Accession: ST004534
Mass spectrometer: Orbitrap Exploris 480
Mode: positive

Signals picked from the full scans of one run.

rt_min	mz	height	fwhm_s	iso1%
0.52	447.848	1.1e5	10	-
0.52	430.243	7.6e4	10	14
0.56	495.300	9.1e4	9	-
0.59	457.350	1.2e5	9	-
0.59	458.326	6.9e4	9	-
0.62	455.314	1.3e5	9	32
0.62	491.408	9.4e4	9	-
0.63	473.345	2.5e5	9	-
0.63	466.534	1.4e5	9	-
0.63	474.278	1.1e5	9	-
0.63	463.379	9.3e4	9	35
0.63	453.209	6.7e4	9	-
0.65	458.472	3.9e5	9	-
0.65	485.362	8.8e4	9	-
0.65	463.287	8.2e4	9	-
0.65	495.941	8.1e4	9	-
0.65	453.299	7.3e4	9	-
0.65	480.514	6.3e4	9	34
0.66	465.393	3.2e5	9	-
0.66	489.357	1.3e5	9	34
0.66	487.231	6.3e4	9	25
0.67	454.171	1.1e5	9	-
0.67	467.947	1.0e5	9	-
0.67	479.333	8.7e4	9	-
0.67	496.339	8.7e4	9	-
0.67	463.303	7.9e4	9	-
0.68	478.866	1.6e6	9	-
0.68	473.318	5.4e5	9	29
0.68	476.870	3.4e5	9	16
0.68	457.270	1.8e5	9	-
0.68	481.424	1.5e5	9	36
0.68	492.882	1.4e5	9	-
0.68	479.409	1.3e5	9	-
0.68	475.256	1.3e5	9	-
0.68	474.872	1.1e5	9	-
0.68	492.377	1.1e5	9	-
0.68	461.273	8.1e4	9	-
0.68	492.249	7.5e4	9	-
0.68	499.451	6.5e4	9	-
0.68	468.441	6.0e4	9	-
0.72	504.249	2.8e5	9	-
0.72	521.382	1.6e5	9	-
0.72	503.332	1.5e5	9	-
0.72	546.352	1.5e5	9	-
0.72	514.263	1.2e5	9	-
0.72	511.378	8.2e4	9	-
0.73	531.440	3.6e5	9	-
0.73	505.498	1.2e5	9	-
0.73	547.544	1.0e5	9	-
0.73	516.376	1.0e5	9	-
0.73	504.320	7.8e4	3	-
0.73	516.427	7.2e4	9	-
0.73	503.303	6.8e4	5	-
0.74	537.879	1.2e7	9	21
0.74	535.883	2.5e6	9	-
0.74	533.884	1.9e6	9	-
0.74	507.405	4.0e5	9	-
0.74	512.416	2.3e5	9	-
0.74	501.395	2.2e5	9	-
0.74	526.482	2.2e5	9	-
0.74	501.375	1.2e5	9	-
0.74	523.973	8.7e4	9	-
0.74	534.347	8.5e4	9	-
0.74	529.891	7.2e4	5	-
0.75	533.420	4.8e5	9	40
0.75	519.869	3.4e5	9	-
0.75	532.408	2.7e5	9	-
0.75	507.365	1.8e5	9	-
0.75	547.231	1.3e5	9	-
0.75	509.383	1.2e5	9	-
0.75	517.873	9.7e4	5	-
0.75	549.899	8.6e4	9	-
0.75	501.856	8.5e4	9	-
0.75	526.519	8.4e4	9	-
0.77	505.890	5.4e5	9	29
0.77	512.504	4.3e5	9	35
0.77	535.544	2.4e5	9	-
0.77	515.374	2.3e5	9	-
0.77	511.463	1.6e5	9	-
0.77	541.538	1.4e5	9	-
0.77	516.412	1.3e5	9	-
0.77	533.383	8.1e4	9	-
0.77	528.413	7.0e4	9	-
0.78	531.889	3.6e5	9	-
0.78	529.497	1.3e5	9	-
0.78	509.494	1.3e5	9	-
0.78	529.350	1.1e5	9	-
0.78	503.895	1.1e5	9	-
0.78	542.429	1.0e5	9	-
0.78	519.905	8.8e4	7	-
0.78	501.356	8.3e4	9	-
0.78	525.395	8.1e4	9	-
0.78	502.397	8.0e4	9	-
0.78	522.418	8.0e4	9	-
0.79	539.882	6.4e5	9	20
0.79	534.886	5.6e5	9	-
0.79	537.394	3.4e5	9	33
0.79	502.329	3.0e5	9	-
0.79	535.435	2.7e5	9	-
0.79	542.490	2.5e5	9	-
0.79	533.345	2.3e5	9	-
0.79	529.424	2.1e5	9	-
0.79	546.401	1.3e5	9	-
0.79	524.541	1.2e5	9	-
0.79	523.303	1.2e5	9	-
0.79	501.465	1.1e5	9	-
0.79	507.329	1.1e5	9	-
0.79	535.399	1.1e5	9	-
0.79	547.900	9.5e4	9	-
0.79	519.513	8.4e4	9	-
0.79	525.249	7.8e4	6	-
0.80	548.475	2.7e6	9	-
0.80	536.886	4.4e5	9	-
0.80	537.919	4.4e5	9	24
0.80	523.863	3.4e5	9	-
0.80	537.579	2.5e5	9	-
0.80	531.257	1.6e5	9	-
0.80	522.526	1.3e5	9	-
0.80	521.509	1.2e5	5	-
0.80	520.870	1.2e5	9	-
0.80	535.921	9.4e4	9	-
0.80	536.165	7.8e4	9	-
0.80	537.949	7.6e4	8	-
0.81	549.430	1.2e5	9	-
0.81	507.477	9.1e4	9	-
0.81	509.278	8.2e4	9	-
0.82	506.361	4.5e5	9	-
0.82	533.529	3.3e5	9	-
0.82	503.373	2.4e5	9	40
0.82	540.339	2.1e5	9	-
0.82	513.393	1.3e5	9	-
0.82	519.942	9.1e4	5	-
0.82	505.853	8.9e4	9	-
0.82	503.482	8.4e4	9	-
0.84	543.440	1.6e6	9	32
0.84	518.428	8.3e5	9	-
0.84	535.508	5.7e5	9	-
0.84	533.456	4.6e5	9	45
0.84	515.410	4.1e5	9	-
0.84	540.534	3.5e5	9	-
0.84	520.509	3.1e5	9	-
0.84	508.444	2.5e5	9	-
0.84	532.442	1.9e5	9	-
0.84	538.592	1.7e5	9	38
0.84	508.407	1.5e5	9	-
0.84	506.428	1.5e5	9	-
0.84	540.447	1.4e5	9	-
0.84	506.391	1.2e5	9	-
0.84	531.512	1.1e5	9	-
0.84	505.243	1.1e5	9	-
0.84	539.409	1.0e5	9	-
0.84	532.891	1.0e5	9	-
0.84	530.428	8.2e4	6	-
0.85	549.487	2.9e7	9	-
0.85	523.472	2.0e7	9	37
0.85	545.456	9.7e6	9	37
0.85	547.472	8.3e6	9	-
0.85	545.420	3.7e6	9	34
0.85	522.460	3.3e6	9	-
0.85	535.472	2.4e6	9	-
0.85	543.403	1.5e6	9	-
0.85	519.441	1.4e6	9	-
0.85	503.247	1.0e6	9	-
0.85	518.393	7.3e5	9	-
0.85	536.576	6.0e5	9	-
0.85	503.408	2.8e5	9	48
0.85	507.514	2.1e5	9	-
0.85	529.389	2.0e5	9	-
0.85	509.548	1.7e5	9	-
0.85	535.219	1.5e5	9	-
0.85	527.409	1.3e5	9	-
0.85	536.548	1.2e5	9	-
0.85	537.313	8.7e4	9	-
0.90	550.628	2.1e5	9	-
0.91	561.310	7.6e5	9	54
0.91	590.521	6.1e5	9	-
0.92	583.434	2.9e5	3	-
0.92	589.551	2.8e5	9	-
0.93	561.449	4.9e5	9	-
0.93	573.347	3.0e5	9	-
0.94	559.473	1.3e6	9	-
0.94	593.597	5.2e5	9	-
0.94	567.525	3.0e5	9	-
0.96	587.547	2.9e6	9	-
0.96	571.437	1.9e5	9	-
0.96	554.338	1.8e5	6	-
0.97	561.487	1.4e6	9	-
0.97	587.501	1.0e6	9	-
0.97	559.295	8.8e5	9	-
0.97	560.300	6.6e5	9	-
0.97	577.580	5.2e5	6	-
0.97	557.456	2.3e5	9	-
0.97	576.582	1.9e5	7	-
0.97	577.594	1.8e5	6	-
0.98	598.490	2.8e6	9	-
0.98	563.464	1.3e6	9	39
0.98	572.344	8.7e5	9	-
0.98	566.569	7.5e5	9	-
0.99	551.328	1.0e7	9	40
0.99	563.503	4.9e6	9	40
